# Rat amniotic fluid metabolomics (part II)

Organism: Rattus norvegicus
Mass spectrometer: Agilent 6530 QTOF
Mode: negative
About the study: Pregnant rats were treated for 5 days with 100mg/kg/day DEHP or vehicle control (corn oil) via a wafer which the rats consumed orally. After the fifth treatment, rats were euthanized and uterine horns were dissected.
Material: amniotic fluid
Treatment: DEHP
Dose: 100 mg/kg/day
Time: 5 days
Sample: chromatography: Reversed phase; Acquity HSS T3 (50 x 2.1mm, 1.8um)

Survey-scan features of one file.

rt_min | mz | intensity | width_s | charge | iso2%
24.52 | 877.481 | 1.4e3 | 5 | - | -
24.53 | 814.504 | 4.3e3 | 4 | 1 | -
24.53 | 882.488 | 1.8e3 | 4 | 1 | -
24.53 | 944.465 | 1.7e3 | 5 | 1 | -
24.53 | 958.536 | 1.4e3 | 7 | 1 | -
24.53 | 381.258 | 1.2e3 | 6 | - | -
24.53 | 804.478 | 1.1e3 | 3 | - | -
24.54 | 519.407 | 1.8e3 | 4 | 1 | -
24.54 | 964.543 | 1.1e3 | 11 | 1 | -
24.54 | 381.263 | 1.1e3 | 4 | - | -
24.55 | 378.918 | 1.6e3 | 19 | - | -
24.55 | 130.878 | 1.3e3 | 10 | - | -
24.56 | 372.904 | 1.4e3 | 12 | - | -
24.57 | 149.918 | 1.1e3 | 15 | - | -
24.58 | 788.975 | 3.8e3 | 27 | 1 | -
24.58 | 598.498 | 3.4e3 | 6 | 1 | 43
24.58 | 911.570 | 1.8e3 | 6 | 1 | -
24.58 | 973.542 | 1.6e3 | 5 | 1 | -
24.59 | 248.965 | 2.8e3 | 49 | - | -
24.59 | 905.560 | 2.3e3 | 5 | - | -
24.59 | 833.550 | 1.7e3 | 4 | - | -
24.59 | 608.525 | 1.6e3 | 6 | 1 | -
24.59 | 798.602 | 9.4e2 | 4 | - | -
24.60 | 848.623 | 1.7e3 | 3 | 1 | -
24.60 | 128.880 | 1.7e3 | 16 | - | -
24.60 | 307.195 | 1.4e3 | 5 | - | -
24.60 | 861.544 | 1.2e3 | 6 | - | -
24.60 | 155.865 | 1.0e3 | 14 | - | -
24.60 | 217.030 | 1.0e3 | 4 | - | -
24.60 | 207.966 | 1.0e3 | 5 | - | -
24.60 | 788.575 | 9.5e2 | 5 | 1 | -
24.61 | 774.610 | 4.6e3 | 3 | - | -
24.61 | 311.169 | 4.1e3 | 4 | 1 | -
24.61 | 170.871 | 4.0e3 | 5 | - | -
24.61 | 434.237 | 3.8e3 | 4 | 1 | -
24.61 | 885.550 | 3.4e3 | 5 | 1 | 24
24.61 | 838.595 | 2.9e3 | 3 | 1 | 59
24.61 | 367.219 | 2.4e3 | 4 | 1 | -
24.61 | 215.033 | 2.1e3 | 5 | - | -
24.61 | 164.836 | 2.1e3 | 6 | - | -
24.61 | 562.296 | 2.1e3 | 4 | 1 | -
24.61 | 221.947 | 2.0e3 | 6 | - | -
24.61 | 410.237 | 1.9e3 | 4 | - | -
24.61 | 489.214 | 1.9e3 | 5 | - | -
24.61 | 126.881 | 1.7e3 | 7 | - | -
24.61 | 762.563 | 1.6e3 | 5 | 1 | -
24.61 | 528.274 | 1.5e3 | 3 | - | -
24.61 | 512.283 | 1.5e3 | 4 | - | -
24.61 | 169.834 | 1.2e3 | 5 | - | -
24.61 | 169.871 | 1.2e3 | 2 | - | -
24.61 | 323.208 | 1.2e3 | 5 | - | -
24.61 | 619.286 | 1.1e3 | 6 | 1 | -
24.61 | 339.202 | 1.1e3 | 4 | - | -
24.61 | 179.056 | 1.1e3 | 10 | - | -
24.61 | 513.280 | 1.0e3 | 4 | - | -
24.61 | 172.868 | 3.3e3 | 6 | - | -
24.61 | 500.297 | 2.8e3 | 3 | 1 | -
24.61 | 818.551 | 2.6e3 | 4 | 1 | 56
24.61 | 291.200 | 2.6e3 | 14 | 1 | -
24.61 | 920.462 | 2.4e3 | 3 | 1 | 17
24.61 | 483.280 | 2.2e3 | 3 | - | -
24.61 | 698.513 | 2.0e3 | 3 | 1 | -
24.61 | 555.269 | 1.8e3 | 5 | - | -
24.61 | 180.900 | 1.8e3 | 9 | - | -
24.61 | 393.171 | 1.6e3 | 4 | - | -
24.61 | 780.477 | 1.5e3 | 2 | - | -
24.61 | 411.242 | 1.4e3 | 3 | - | -
24.61 | 920.556 | 1.3e3 | 4 | - | -
24.61 | 484.278 | 1.3e3 | 4 | - | -
24.61 | 543.250 | 1.1e3 | 5 | - | -
24.61 | 167.836 | 1.0e3 | 5 | - | -
24.61 | 892.621 | 1.0e3 | 2 | - | -
24.62 | 211.918 | 3.0e3 | 9 | - | -
24.62 | 670.472 | 3.0e3 | 4 | 1 | 24
24.62 | 858.489 | 1.6e3 | 4 | - | -
24.62 | 520.246 | 1.5e3 | 4 | - | -
24.62 | 213.914 | 1.2e3 | 7 | - | -
24.62 | 529.274 | 1.2e3 | 4 | - | -
24.62 | 811.568 | 1.1e3 | 5 | - | -
24.62 | 988.450 | 1.1e3 | 4 | - | -
24.62 | 355.160 | 9.3e2 | 5 | - | -
24.63 | 115.921 | 3.1e3 | 131 | - | -
24.63 | 544.235 | 2.3e3 | 7 | 1 | -
24.63 | 560.216 | 2.0e3 | 6 | 1 | -
24.63 | 814.588 | 1.4e3 | 3 | 1 | 67
24.63 | 808.604 | 1.4e3 | 3 | 1 | -
24.64 | 550.186 | 3.1e3 | 6 | 1 | -
24.64 | 542.241 | 2.9e3 | 6 | - | -
24.65 | 824.623 | 1.2e3 | 4 | 1 | -
24.65 | 841.556 | 1.0e3 | 4 | - | -
24.66 | 113.988 | 9.5e2 | 60 | - | -
24.66 | 851.628 | 1.8e3 | 5 | - | -
24.66 | 698.912 | 1.3e3 | 26 | - | -
24.67 | 976.505 | 4.1e3 | 6 | 1 | 19
24.68 | 864.506 | 1.7e3 | 6 | 1 | -
24.68 | 982.521 | 1.6e3 | 6 | 1 | 27
24.69 | 914.534 | 4.5e3 | 6 | 1 | 19
24.69 | 836.533 | 2.9e3 | 5 | 1 | 45
24.69 | 898.490 | 1.4e3 | 3 | - | -
24.70 | 596.526 | 1.5e3 | 4 | - | -
24.70 | 904.509 | 1.4e3 | 5 | 1 | 45
24.70 | 348.947 | 1.4e3 | 5 | - | -
24.70 | 966.479 | 1.3e3 | 5 | 1 | 54
24.71 | 586.497 | 1.8e3 | 4 | 1 | 41
24.71 | 367.357 | 1.3e3 | 3 | - | -
24.72 | 207.923 | 2.5e3 | 33 | - | -
24.72 | 209.920 | 1.2e3 | 13 | - | -
24.72 | 198.929 | 1.2e3 | 6 | - | -
24.73 | 362.945 | 2.6e3 | 35 | 1 | 18
24.73 | 207.925 | 2.3e3 | 4 | - | -
24.73 | 830.581 | 1.4e3 | 5 | - | -
24.73 | 352.915 | 1.3e3 | 5 | 1 | -
24.73 | 327.184 | 1.2e3 | 8 | - | -
24.73 | 400.158 | 9.6e2 | 6 | - | -
24.74 | 205.841 | 2.9e3 | 8 | - | -
24.74 | 227.202 | 2.5e3 | 7 | 1 | -
24.74 | 148.932 | 1.5e3 | 3 | - | -
24.74 | 393.150 | 1.1e3 | 4 | - | -
24.75 | 134.889 | 3.9e3 | 4 | - | -
24.75 | 816.523 | 3.7e3 | 4 | 1 | -
24.75 | 207.836 | 3.0e3 | 7 | - | -
24.75 | 197.808 | 1.4e3 | 5 | - | -
24.75 | 790.539 | 1.4e3 | 5 | - | -
24.75 | 818.540 | 1.3e3 | 4 | - | -
24.75 | 195.812 | 1.3e3 | 5 | - | -
24.75 | 209.833 | 1.2e3 | 7 | - | -
24.75 | 130.878 | 1.0e3 | 7 | - | -
24.75 | 140.898 | 9.1e2 | 6 | - | -
24.76 | 812.583 | 4.5e3 | 4 | 1 | 15
24.76 | 878.486 | 1.6e3 | 5 | 1 | -
24.76 | 946.480 | 1.2e3 | 3 | 1 | -
24.76 | 878.584 | 1.1e3 | 12 | - | -
24.76 | 884.506 | 1.4e3 | 5 | - | -
24.77 | 801.614 | 1.2e3 | 5 | - | -
24.77 | 191.862 | 1.2e3 | 9 | - | -
24.77 | 880.566 | 1.1e3 | 4 | 1 | -
24.79 | 784.510 | 1.5e3 | 4 | 1 | -
24.79 | 215.957 | 1.0e3 | 32 | - | -
24.80 | 115.955 | 2.5e3 | 76 | - | -
24.80 | 788.578 | 9.9e2 | 8 | 1 | -
24.81 | 231.931 | 3.3e3 | 30 | - | -
24.81 | 890.522 | 2.4e3 | 7 | 1 | 24
24.81 | 864.534 | 1.6e3 | 7 | 1 | -
24.81 | 767.545 | 1.4e3 | 5 | - | -
24.81 | 924.507 | 1.4e3 | 6 | 1 | -
24.81 | 992.495 | 1.3e3 | 8 | 1 | -
24.81 | 85.947 | 1.3e3 | 6 | - | -
24.81 | 221.945 | 1.1e3 | 12 | - | -
24.81 | 940.552 | 4.6e3 | 8 | - | -
24.81 | 134.865 | 3.0e3 | 12 | - | -
24.81 | 540.313 | 1.7e3 | 3 | 1 | -
24.81 | 724.532 | 1.5e3 | 9 | 1 | -
24.81 | 774.541 | 1.4e3 | 9 | - | -
24.82 | 379.268 | 2.7e3 | 32 | 1 | -
24.82 | 724.526 | 1.7e3 | 6 | 1 | -
24.82 | 429.189 | 1.2e3 | 28 | - | -
24.82 | 942.543 | 1.1e3 | 6 | - | -
24.82 | 384.164 | 9.6e2 | 7 | - | -
24.83 | 862.537 | 3.7e3 | 7 | 1 | -
24.83 | 391.287 | 2.3e3 | 29 | 1 | -
24.83 | 348.947 | 1.5e3 | 5 | - | -
24.84 | 159.948 | 3.0e3 | 18 | - | -
24.84 | 941.554 | 2.8e3 | 7 | - | -
24.84 | 219.954 | 9.7e2 | 20 | - | -
24.85 | 930.525 | 1.5e3 | 9 | 1 | 63
24.85 | 400.158 | 1.1e3 | 21 | - | -
24.86 | 148.932 | 1.7e3 | 11 | - | -
24.86 | 150.933 | 9.9e2 | 4 | - | -
24.87 | 777.610 | 4.7e3 | 4 | - | -
24.87 | 192.928 | 3.9e3 | 44 | - | -
24.87 | 428.187 | 2.8e3 | 29 | - | -
24.87 | 778.597 | 2.8e3 | 3 | 1 | -
24.87 | 907.577 | 1.0e3 | 4 | - | -
24.87 | 920.496 | 9.5e2 | 7 | 1 | -
24.88 | 827.627 | 1.1e3 | 3 | - | -
24.88 | 423.227 | 1.0e3 | 7 | - | -
24.89 | 858.525 | 1.9e3 | 5 | 1 | -
24.89 | 232.919 | 1.3e3 | 6 | - | -
24.89 | 828.587 | 1.2e3 | 5 | - | -
24.90 | 838.595 | 4.4e3 | 5 | 1 | 26
24.90 | 877.643 | 1.4e3 | 5 | - | -
24.90 | 393.374 | 1.3e3 | 6 | 1 | -
24.90 | 906.582 | 1.3e3 | 5 | - | -
24.90 | 327.186 | 1.2e3 | 7 | - | -
24.90 | 926.517 | 1.0e3 | 3 | 1 | 29
24.91 | 946.579 | 2.4e3 | 4 | 1 | 24
24.91 | 164.836 | 1.1e3 | 10 | - | -
24.91 | 160.842 | 2.9e3 | 9 | - | -
24.91 | 162.839 | 2.8e3 | 9 | - | -
24.91 | 171.138 | 2.2e3 | 9 | - | -
24.91 | 194.924 | 1.8e3 | 11 | - | -
24.91 | 128.880 | 1.6e3 | 8 | - | -
24.91 | 868.563 | 1.4e3 | 4 | 1 | 61
24.91 | 403.164 | 1.3e3 | 27 | - | -
24.91 | 193.942 | 1.1e3 | 7 | - | -
24.91 | 369.237 | 1.0e3 | 10 | - | -
24.92 | 348.949 | 1.3e3 | 14 | - | -
24.92 | 381.261 | 1.1e3 | 37 | - | -
24.93 | 227.201 | 2.5e3 | 9 | 1 | -
24.93 | 197.808 | 1.5e3 | 7 | - | -
24.93 | 130.878 | 1.1e3 | 7 | - | -
24.93 | 221.902 | 1.1e3 | 18 | - | -
24.93 | 393.159 | 1.1e3 | 5 | - | -
24.94 | 205.841 | 3.3e3 | 8 | - | -
24.94 | 810.528 | 1.7e3 | 5 | 1 | -
24.94 | 125.874 | 1.3e3 | 11 | - | -
24.95 | 134.887 | 3.8e3 | 12 | - | -
24.97 | 896.499 | 2.6e3 | 5 | 1 | -
24.97 | 964.488 | 1.7e3 | 6 | 1 | -
24.98 | 902.515 | 2.0e3 | 6 | 1 | 29
24.98 | 824.504 | 1.4e3 | 6 | 1 | -
24.98 | 866.465 | 1.1e3 | 4 | 1 | -
24.99 | 232.921 | 1.0e3 | 8 | - | -
25.00 | 984.548 | 4.5e3 | 6 | 1 | 27
25.00 | 939.495 | 9.3e2 | 4 | - | -
25.01 | 990.566 | 3.3e3 | 5 | 1 | 18
25.01 | 165.895 | 2.4e3 | 170 | - | -
25.01 | 940.531 | 2.1e3 | 6 | 1 | 24
25.01 | 980.538 | 1.1e3 | 9 | 1 | 56
25.02 | 912.550 | 2.4e3 | 6 | 1 | -
25.02 | 581.527 | 1.0e3 | 4 | 1 | -
25.02 | 974.521 | 9.3e2 | 6 | 1 | 57
25.04 | 790.596 | 4.3e3 | 4 | 1 | 61
25.04 | 149.994 | 2.3e3 | 2 | - | -
25.04 | 571.497 | 1.8e3 | 4 | 1 | 41
25.04 | 984.993 | 1.0e3 | 4 | - | -
25.04 | 667.475 | 9.7e2 | 5 | 1 | -
25.05 | 886.562 | 1.8e3 | 7 | 1 | -
25.06 | 724.520 | 9.2e2 | 6 | - | -
25.06 | 888.553 | 2.1e3 | 6 | 1 | 49
25.06 | 456.218 | 1.6e3 | 28 | 1 | -
25.06 | 159.979 | 1.2e3 | 6 | - | -
25.07 | 696.487 | 4.0e3 | 5 | 1 | 17
25.07 | 960.549 | 3.6e3 | 5 | 1 | 21
25.07 | 221.902 | 1.0e3 | 24 | - | -
25.08 | 203.972 | 3.0e3 | 32 | 1 | -
25.08 | 966.566 | 2.7e3 | 6 | 1 | 25
25.08 | 774.543 | 1.7e3 | 8 | 1 | -
25.08 | 916.537 | 1.3e3 | 7 | 1 | 29
25.08 | 193.943 | 1.1e3 | 7 | - | -
25.08 | 363.950 | 9.7e2 | 6 | - | -
25.10 | 211.917 | 1.6e3 | 6 | - | -
25.10 | 194.925 | 1.5e3 | 21 | - | -
25.10 | 284.267 | 1.3e3 | 15 | - | -
25.10 | 327.183 | 9.5e2 | 9 | - | -
25.11 | 159.948 | 2.7e3 | 52 | - | -
25.11 | 171.138 | 2.1e3 | 41 | - | -
25.11 | 853.645 | 1.9e3 | 8 | - | -
25.11 | 209.921 | 1.1e3 | 18 | - | -
25.11 | 956.537 | 1.1e3 | 7 | - | -
25.11 | 207.925 | 2.5e3 | 5 | - | -
25.11 | 381.374 | 1.8e3 | 5 | 1 | -
25.11 | 148.932 | 1.6e3 | 26 | - | -
25.11 | 128.881 | 1.6e3 | 49 | - | -
25.11 | 241.216 | 9.1e2 | 6 | - | -
25.12 | 138.895 | 2.9e3 | 32 | - | -
25.13 | 880.604 | 2.3e3 | 7 | 1 | -
25.13 | 232.919 | 1.2e3 | 10 | - | -
25.13 | 958.971 | 1.1e3 | 18 | - | -
25.13 | 140.897 | 1.1e3 | 6 | - | -
25.14 | 352.917 | 1.6e3 | 12 | - | -
25.14 | 215.869 | 1.1e3 | 20 | - | -
25.14 | 403.162 | 9.4e2 | 8 | - | -
25.16 | 201.888 | 3.1e3 | 82 | - | -
25.16 | 768.522 | 2.1e3 | 6 | - | -
25.16 | 699.476 | 2.0e3 | 5 | - | -
25.16 | 816.605 | 1.0e3 | 6 | 1 | -
25.16 | 393.149 | 9.3e2 | 4 | - | -
25.17 | 832.581 | 2.0e3 | 3 | 1 | -
25.17 | 822.545 | 9.9e2 | 4 | - | -
25.17 | 766.566 | 9.5e2 | 4 | - | -
25.17 | 195.848 | 9.5e2 | 14 | - | -
25.18 | 764.580 | 4.1e3 | 6 | 1 | -
25.18 | 818.561 | 1.8e3 | 5 | 1 | -
25.18 | 166.923 | 1.5e3 | 21 | - | -
25.18 | 289.918 | 9.9e2 | 12 | - | -
25.18 | 284.928 | 9.5e2 | 14 | - | -
25.19 | 393.164 | 9.2e2 | 5 | - | -
25.20 | 149.921 | 1.6e3 | 9 | - | -
25.21 | 440.888 | 1.4e3 | 69 | - | -
25.21 | 271.836 | 1.1e3 | 15 | - | -
25.21 | 182.900 | 1.8e3 | 26 | - | -
25.22 | 149.993 | 2.8e3 | 3 | - | -
25.24 | 972.491 | 1.3e3 | 5 | 1 | -
25.24 | 278.873 | 1.2e3 | 3 | - | -
25.24 | 910.523 | 1.1e3 | 5 | 1 | -
25.24 | 278.907 | 9.4e2 | 3 | - | -
25.25 | 842.531 | 3.1e3 | 5 | 1 | 24
25.25 | 904.502 | 1.4e3 | 6 | 1 | 38
25.25 | 135.899 | 1.3e3 | 29 | - | -
25.25 | 232.916 | 1.2e3 | 17 | - | -
25.26 | 675.475 | 1.7e3 | 6 | 1 | 42
25.26 | 381.372 | 1.1e3 | 5 | - | -
25.26 | 508.878 | 9.9e2 | 17 | - | -
25.26 | 378.919 | 1.7e3 | 24 | - | -
25.26 | 174.869 | 1.2e3 | 13 | - | -
25.27 | 260.904 | 1.2e3 | 6 | - | -
25.30 | 574.223 | 1.1e3 | 5 | - | -
25.30 | 988.540 | 1.0e3 | 5 | - | -
25.30 | 327.186 | 1.0e3 | 10 | - | -
25.31 | 858.590 | 2.5e3 | 8 | 1 | -
25.31 | 768.554 | 1.6e3 | 5 | 1 | -
25.31 | 576.217 | 1.1e3 | 5 | 1 | 42
25.31 | 174.874 | 1.0e3 | 5 | - | -
25.31 | 780.570 | 1.5e3 | 7 | 1 | 48
25.31 | 926.575 | 1.3e3 | 7 | 1 | -
25.31 | 584.249 | 1.1e3 | 5 | 1 | 65
25.33 | 726.545 | 2.5e3 | 6 | 1 | -
25.33 | 793.596 | 2.1e3 | 6 | - | -
25.33 | 777.564 | 1.4e3 | 15 | - | -
25.33 | 291.201 | 1.1e3 | 10 | - | -
25.33 | 920.555 | 1.1e3 | 6 | - | -
25.33 | 794.577 | 1.0e3 | 7 | 1 | -
25.33 | 626.526 | 1.0e3 | 4 | - | -
25.33 | 348.953 | 1.0e3 | 6 | - | -
25.34 | 857.609 | 2.1e3 | 8 | - | -
25.34 | 391.287 | 1.2e3 | 12 | - | -
25.34 | 403.167 | 1.1e3 | 13 | 1 | 45
25.35 | 871.614 | 2.0e3 | 6 | 1 | -
25.35 | 651.477 | 1.7e3 | 4 | 1 | 36
25.35 | 924.583 | 1.2e3 | 5 | 1 | -
25.35 | 193.942 | 9.9e2 | 18 | - | -
25.36 | 818.534 | 2.8e3 | 4 | 1 | 22
25.36 | 880.610 | 1.5e3 | 6 | 1 | -
25.36 | 886.538 | 1.4e3 | 8 | 1 | -
25.36 | 184.901 | 1.3e3 | 23 | - | -
25.36 | 880.504 | 1.3e3 | 6 | 1 | 31
25.36 | 856.608 | 4.5e3 | 8 | - | -
25.36 | 948.494 | 1.3e3 | 7 | - | -
25.37 | 698.503 | 2.5e3 | 4 | 1 | -
25.37 | 938.603 | 2.4e3 | 4 | 1 | 45
25.37 | 602.528 | 2.1e3 | 4 | 1 | 44
25.37 | 852.659 | 1.8e3 | 5 | 1 | -
25.38 | 842.629 | 2.7e3 | 5 | 1 | 50
25.40 | 189.919 | 1.1e3 | 5 | - | -
25.40 | 268.855 | 9.3e2 | 8 | - | -
25.41 | 378.918 | 1.5e3 | 27 | - | -
25.41 | 352.918 | 1.4e3 | 12 | 1 | -
25.41 | 209.834 | 1.4e3 | 20 | - | -
25.43 | 174.870 | 1.1e3 | 8 | - | -
25.44 | 875.583 | 1.7e3 | 7 | - | -
25.44 | 936.552 | 1.3e3 | 7 | 1 | -
25.44 | 195.851 | 1.1e3 | 5 | - | -
25.44 | 284.929 | 1.1e3 | 4 | - | -
25.45 | 203.885 | 2.1e3 | 136 | - | -
25.45 | 942.567 | 1.4e3 | 9 | 1 | -
25.45 | 148.935 | 9.1e2 | 5 | - | -
25.46 | 197.808 | 2.2e3 | 37 | - | -
25.46 | 864.561 | 1.0e3 | 7 | - | -
25.46 | 874.578 | 3.0e3 | 5 | - | -
25.46 | 829.644 | 2.8e3 | 6 | 1 | -
25.46 | 796.564 | 2.3e3 | 7 | 1 | 48
25.46 | 195.813 | 2.0e3 | 7 | - | -
25.47 | 379.271 | 1.2e3 | 4 | - | -
25.47 | 844.554 | 1.0e3 | 5 | - | -
25.48 | 174.874 | 9.9e2 | 10 | - | -
25.49 | 776.559 | 2.9e3 | 15 | - | -
25.49 | 778.568 | 9.1e2 | 17 | - | -
25.50 | 768.557 | 1.2e3 | 6 | 1 | -
25.50 | 260.901 | 9.9e2 | 4 | - | -
25.51 | 230.873 | 1.7e3 | 12 | - | -
25.51 | 182.900 | 1.5e3 | 25 | - | -
25.52 | 270.844 | 9.1e2 | 4 | - | -
25.53 | 269.840 | 9.7e2 | 17 | - | -
25.53 | 924.594 | 9.4e2 | 8 | 1 | -
25.54 | 149.918 | 1.5e3 | 37 | - | -
25.54 | 232.918 | 1.2e3 | 13 | - | -
25.54 | 189.918 | 1.2e3 | 8 | - | -
25.55 | 857.611 | 2.0e3 | 4 | 1 | -
25.55 | 328.894 | 9.9e2 | 4 | - | -
25.56 | 193.857 | 2.3e3 | 23 | - | -
25.56 | 230.870 | 2.2e3 | 6 | - | -
25.56 | 195.811 | 1.4e3 | 5 | - | -
25.56 | 421.220 | 1.1e3 | 5 | - | -
25.56 | 174.871 | 1.0e3 | 8 | - | -
25.56 | 259.871 | 9.9e2 | 22 | - | -
25.56 | 200.858 | 2.0e3 | 15 | - | -
25.56 | 215.871 | 1.0e3 | 32 | - | -
25.56 | 249.844 | 1.0e3 | 9 | - | -
25.57 | 840.617 | 1.3e3 | 6 | 1 | -
25.59 | 230.874 | 1.5e3 | 11 | - | -
25.59 | 826.553 | 1.0e3 | 6 | 1 | -
25.59 | 233.862 | 1.0e3 | 7 | - | -
25.60 | 812.542 | 1.3e3 | 5 | 1 | -
25.61 | 195.849 | 1.1e3 | 12 | - | -
25.61 | 148.932 | 9.7e2 | 8 | - | -
25.61 | 794.571 | 2.1e3 | 6 | 1 | -
25.61 | 189.920 | 1.1e3 | 8 | - | -
25.62 | 195.812 | 1.7e3 | 21 | - | -
25.62 | 184.900 | 1.6e3 | 7 | - | -
25.62 | 278.884 | 1.4e3 | 3 | - | -
25.62 | 199.849 | 1.2e3 | 12 | - | -
25.63 | 822.579 | 3.0e3 | 7 | 1 | 54
25.63 | 268.850 | 1.2e3 | 6 | - | -
25.63 | 369.239 | 1.1e3 | 48 | - | -
25.63 | 969.584 | 1.0e3 | 8 | - | -
25.64 | 962.563 | 1.9e3 | 7 | 1 | 20
25.64 | 184.904 | 1.4e3 | 17 | - | -
25.64 | 289.918 | 1.4e3 | 33 | - | -
25.64 | 303.899 | 1.0e3 | 17 | - | -
